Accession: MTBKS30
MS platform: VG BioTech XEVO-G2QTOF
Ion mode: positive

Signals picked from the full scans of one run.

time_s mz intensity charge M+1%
36 97.968 4.0e1 - -
45 82.016 1.0e2 - -
50 122.924 1.5e3 - -
50 206.887 6.7e2 - -
50 124.926 1.6e2 - -
53 84.044 6.6e2 - -
53 130.049 6.4e2 - -
58 381.079 1.3e3 1 14
58 382.088 2.3e2 - -
67 277.974 4.0e1 - -
74 84.080 1.2e2 - -
75 130.121 7.9e1 - -
77 132.138 4.8e2 - -
82 68.998 1.3e2 - -
89 68.994 8.0e1 - -
89 69.001 7.6e1 - -
105 234.114 1.3e2 - -
109 121.064 4.7e2 - -
109 93.070 9.9e1 - -
123 119.049 3.5e2 - -
123 95.051 4.3e1 - -
123 151.075 8.5e2 - -
123 91.054 3.6e2 - -
127 606.248 4.0e2 - -
127 607.240 9.7e1 - -
129 605.234 1.5e3 - -
133 251.139 5.3e3 1 16
133 163.039 5.0e3 1 12
133 89.107 1.2e3 - -
133 117.033 1.0e3 - -
133 234.113 9.8e2 1 16
133 135.044 8.7e2 - -
133 89.038 4.4e2 1 14
133 118.040 9.3e1 - -
133 145.028 1.2e3 1 10
133 115.087 1.2e2 - -
134 77.037 7.6e1 - -
134 72.080 7.6e2 - -
134 107.049 1.5e2 - -
134 136.047 1.4e2 - -
140 145.065 7.8e1 - -
141 145.058 9.3e1 - -
141 278.607 2.1e2 - -
141 84.044 1.4e2 - -
141 130.051 2.3e2 - -
143 195.010 5.6e1 - -
145 145.028 1.5e3 - -
146 251.138 6.2e3 1 18
146 234.112 1.9e3 - -
146 135.044 1.2e3 - -
146 89.038 6.3e2 - -
146 107.048 2.0e2 - -
146 146.026 1.1e2 - -
146 163.038 6.3e3 1 11
146 89.107 1.1e3 - -
146 117.033 8.6e2 - -
146 72.080 5.5e2 - -
147 252.146 7.7e2 - -
147 164.039 2.7e2 - -
154 206.042 4.5e2 - -
154 161.041 1.2e2 - -
160 709.197 3.3e2 - -
170 121.064 1.4e2 - -
170 103.055 9.0e1 - -
174 117.032 2.5e2 - -
174 145.028 5.9e2 - -
185 117.033 1.4e3 - -
185 163.038 4.5e3 1 8
185 145.028 2.2e3 - -
185 135.043 1.6e3 - -
185 89.039 6.9e2 1 8
185 107.048 1.8e2 - -
186 77.037 6.1e1 - -
187 118.038 1.1e2 - -
187 89.034 1.2e2 - -
187 165.043 4.1e1 - -
203 145.029 7.2e2 1 14
203 89.038 3.0e2 - -
204 163.038 1.7e3 - -
204 135.043 4.8e2 - -
204 117.034 3.1e2 - -
204 117.031 2.2e2 - -
204 164.038 1.5e2 - -
213 235.180 1.3e3 1 22
214 86.096 9.2e2 1 11
219 648.212 2.0e2 1 45
219 649.229 9.1e1 - -
219 463.175 5.8e1 - -
219 668.207 2.8e1 - -
219 666.221 4.8e2 - -
219 527.192 7.2e1 - -
220 509.172 1.2e2 - -
221 668.234 1.0e2 - -
222 665.212 1.6e2 - -
222 542.150 4.2e1 - -
222 138.018 8.8e1 - -
222 559.160 6.9e1 - -
223 665.222 1.0e2 - -
228 93.070 2.0e2 - -
229 224.165 2.1e3 - -
229 124.112 7.1e2 - -
231 612.204 2.4e2 - -
231 612.179 1.9e2 - -
231 409.149 4.4e1 - -
233 510.183 1.5e3 - -
233 473.161 3.8e2 - -
233 541.147 3.4e2 - -
233 474.154 2.1e2 - -
233 542.167 1.0e2 - -
233 159.083 9.9e1 - -
233 428.146 5.6e1 - -
233 383.168 4.2e1 - -
233 149.059 2.5e1 - -
234 648.212 2.3e4 1 39
234 630.202 1.0e4 1 37
234 509.180 5.0e3 1 25
234 491.170 1.8e3 - -
234 122.026 8.4e2 - -
234 584.187 8.0e2 - -
234 147.081 4.2e2 - -
234 507.165 3.5e2 - -
234 201.094 1.5e2 - -
234 445.166 1.1e2 - -
234 489.155 1.1e2 - -
234 474.175 8.1e1 - -
234 147.076 1.1e2 - -
234 511.165 8.4e1 - -
236 614.188 4.4e1 - -
239 650.225 3.5e2 - -
242 171.080 9.3e1 - -
242 509.182 9.1e2 - -
242 122.025 1.7e2 - -
242 491.173 1.6e2 - -
243 777.255 9.0e3 1 46
243 630.205 8.9e2 1 25
243 759.248 3.0e2 - -
243 491.162 1.2e2 - -
243 630.190 5.7e2 - -
243 251.072 3.3e2 - -
243 584.205 7.8e1 - -
247 287.055 1.1e4 1 16
247 449.107 3.0e3 1 27
258 648.206 1.1e2 - -
259 666.223 2.8e2 - -
259 122.030 1.2e2 - -
260 649.220 5.4e1 - -
266 463.177 1.6e2 - -
266 631.210 8.4e1 - -
266 481.174 6.3e1 - -
266 648.210 4.5e3 1 39
266 509.185 4.9e2 - -
266 630.218 1.8e2 - -
266 491.183 1.7e2 - -
267 122.025 2.6e2 - -
268 651.209 1.4e2 - -
268 650.245 9.9e1 - -
268 481.205 5.0e1 - -
268 171.081 4.1e1 - -
268 647.278 3.0e1 - -
269 155.089 5.0e1 - -
270 630.201 4.0e3 1 35
270 492.165 3.5e2 - -
270 215.102 4.7e1 - -
271 509.180 2.1e3 1 26
271 491.170 9.0e2 - -
271 155.084 2.0e2 - -
271 362.093 1.2e2 - -
271 149.062 4.7e1 - -
271 652.215 3.6e1 - -
273 463.167 1.6e2 1 49
273 481.194 1.4e2 - -
274 648.211 6.0e3 1 32
274 122.026 5.7e2 - -
274 612.188 2.0e2 - -
274 633.180 4.7e1 - -
275 511.173 9.7e1 - -
278 777.256 1.6e3 - -
279 491.167 3.4e2 - -
280 509.181 2.8e3 1 18
281 648.214 2.6e3 1 29
281 630.203 2.0e3 - -
281 473.165 2.8e2 - -
281 363.102 1.2e2 - -
285 631.209 3.3e2 - -
286 634.212 5.7e1 - -
288 648.213 1.1e4 1 35
288 510.186 4.3e2 - -
288 528.200 3.2e2 - -
288 499.202 1.9e2 - -
288 499.187 1.7e2 - -
288 88.039 7.7e1 - -
289 491.185 1.4e2 - -
289 492.170 7.5e1 - -
289 481.168 5.7e1 - -
291 512.188 3.0e1 - -
292 383.153 4.0e1 - -
292 511.194 1.8e2 - -
292 588.202 1.2e2 - -
292 473.150 6.1e1 - -
292 147.078 4.8e1 - -
292 213.088 3.8e1 - -
293 648.213 1.8e4 1 34
293 630.205 2.5e3 1 10
293 122.026 2.4e3 1 4
293 527.192 2.4e3 1 27
293 509.183 2.3e3 - -
293 481.187 9.1e2 1 22
293 491.174 5.3e2 1 36
293 651.229 4.0e2 1 27
293 464.176 7.7e1 - -
293 135.043 7.4e1 - -
293 385.143 4.3e1 - -
303 607.153 3.8e2 - -
306 510.170 2.1e2 - -
306 173.101 1.0e2 - -
306 121.064 8.0e1 - -
307 155.088 1.2e2 - -
307 243.106 8.1e1 - -
307 401.125 6.6e1 - -
307 225.092 6.2e1 - -
308 173.094 2.8e2 - -
308 361.100 9.6e1 - -
308 481.174 8.0e1 - -
308 145.102 7.9e1 - -
308 482.193 7.6e1 - -
309 135.080 5.4e1 - -
312 481.185 1.7e2 - -
312 155.083 1.7e2 - -
312 463.178 1.1e2 - -
312 159.079 5.0e1 - -
312 511.195 1.9e2 - -
312 171.081 1.5e2 - -
312 197.094 1.1e2 - -
312 155.090 9.3e1 - -
312 311.146 8.4e1 - -
312 313.151 5.6e1 - -
313 491.171 6.3e2 1 48
313 473.152 1.9e2 - -
313 445.163 1.3e2 - -
313 492.160 1.2e2 - -
313 427.150 6.2e1 - -
313 509.181 3.1e3 1 36
313 492.188 1.2e2 - -
314 455.152 3.7e1 - -
316 494.195 7.2e1 - -
320 511.201 7.0e2 - -
324 463.176 9.3e1 - -
324 145.067 4.1e1 - -
326 527.192 2.2e3 1 29
327 481.183 3.3e2 - -
327 473.159 5.7e1 - -
328 510.190 2.1e2 1 10
328 492.172 5.7e1 - -
329 499.200 1.0e2 - -
329 510.165 9.4e1 - -
329 485.174 6.8e1 - -
329 481.206 1.0e2 - -
329 171.083 7.4e1 - -
336 509.184 8.3e2 1 37
338 674.226 5.0e2 - -
342 171.081 1.1e2 - -
342 483.196 2.2e1 - -
343 509.184 8.8e2 1 23
343 491.172 1.9e2 - -
343 465.191 5.7e1 - -
345 511.200 1.5e2 1 44
346 491.176 8.1e1 - -
347 492.174 7.1e1 - -
347 509.181 4.8e2 - -
350 483.203 1.6e3 - -
350 511.185 1.9e2 - -
351 493.179 2.5e2 - -
351 448.185 4.4e1 - -
352 465.181 1.4e2 - -
352 611.166 1.3e2 - -
352 484.225 9.3e1 - -
352 466.192 8.8e1 - -
352 610.195 7.6e1 - -
353 609.169 5.5e2 - -
355 609.156 3.7e2 - -
361 201.089 5.5e1 - -
362 509.179 1.2e3 1 45
362 151.070 2.8e1 - -
362 491.170 1.6e3 1 34
362 243.101 5.0e1 - -
363 493.186 5.2e1 - -
366 491.180 4.3e1 - -
372 493.170 1.3e2 - -
372 494.184 1.5e2 - -
376 674.227 1.6e3 1 35
376 493.192 4.1e2 1 35
376 675.229 5.8e2 1 30
376 511.197 5.0e2 - -
376 164.038 2.5e2 - -
376 628.198 3.5e1 - -
376 122.030 1.0e2 - -
376 676.225 2.1e2 - -
376 493.186 1.9e2 - -
377 512.202 1.7e2 - -
377 451.171 4.0e1 - -
377 674.223 1.0e3 - -
380 171.076 9.2e1 - -
380 509.181 1.8e3 1 34
380 171.080 1.4e2 - -
381 491.175 1.1e2 - -
381 474.157 8.5e1 - -
386 674.245 1.8e2 - -
386 511.206 1.5e2 1 35
386 483.197 8.2e1 - -
386 483.226 7.2e1 - -
387 595.265 9.5e1 - -
387 675.195 3.6e1 - -
387 674.225 5.4e2 - -
387 675.237 2.1e2 - -
387 493.186 1.2e2 - -
387 493.200 1.3e2 - -
388 164.037 1.8e2 - -
388 676.222 6.6e1 - -
388 483.207 1.4e2 - -
388 511.184 1.5e2 - -
388 122.026 5.0e1 - -
388 675.234 1.4e2 - -
396 493.189 1.5e2 - -
397 510.190 7.6e2 - -
397 492.183 1.3e2 - -
397 123.045 4.5e1 - -
398 527.193 4.0e3 1 36
398 509.180 2.3e3 1 29
398 491.171 6.0e2 - -
398 437.159 1.2e2 - -
398 171.081 1.0e2 - -
398 399.166 5.7e1 - -
398 528.159 4.6e1 - -
398 465.164 3.6e2 - -
398 492.168 1.9e2 - -
398 530.201 5.7e1 - -
400 157.065 3.5e1 - -
463 475.175 2.4e2 - -
463 477.175 2.5e1 - -
464 511.196 2.6e3 1 31
464 429.172 6.0e1 - -
464 259.107 2.0e1 - -
464 493.188 1.1e3 - -
464 451.162 6.1e1 - -
464 495.184 6.0e1 - -
464 447.184 5.6e1 - -
464 159.082 3.8e1 - -
465 513.193 7.9e1 - -
466 457.169 6.1e1 - -
675 111.080 5.7e1 - -
680 103.953 2.7e1 - -
684 142.122 3.5e2 - -
694 142.118 2.6e2 - -
698 101.070 4.3e1 - -
710 143.127 5.9e1 - -
711 111.080 4.3e1 - -
713 321.311 4.2e1 - -
715 338.343 5.0e2 - -
725 144.978 2.0e1 - -
728 142.124 2.3e2 - -
737 101.068 3.9e1 - -
742 103.955 4.3e1 - -
742 111.078 6.0e1 - -
750 142.122 3.2e2 - -
754 101.071 5.5e1 - -
766 142.122 3.4e2 - -
834 97.970 4.8e1 - -
839 97.972 2.1e1 - -
853 97.967 3.9e1 - -
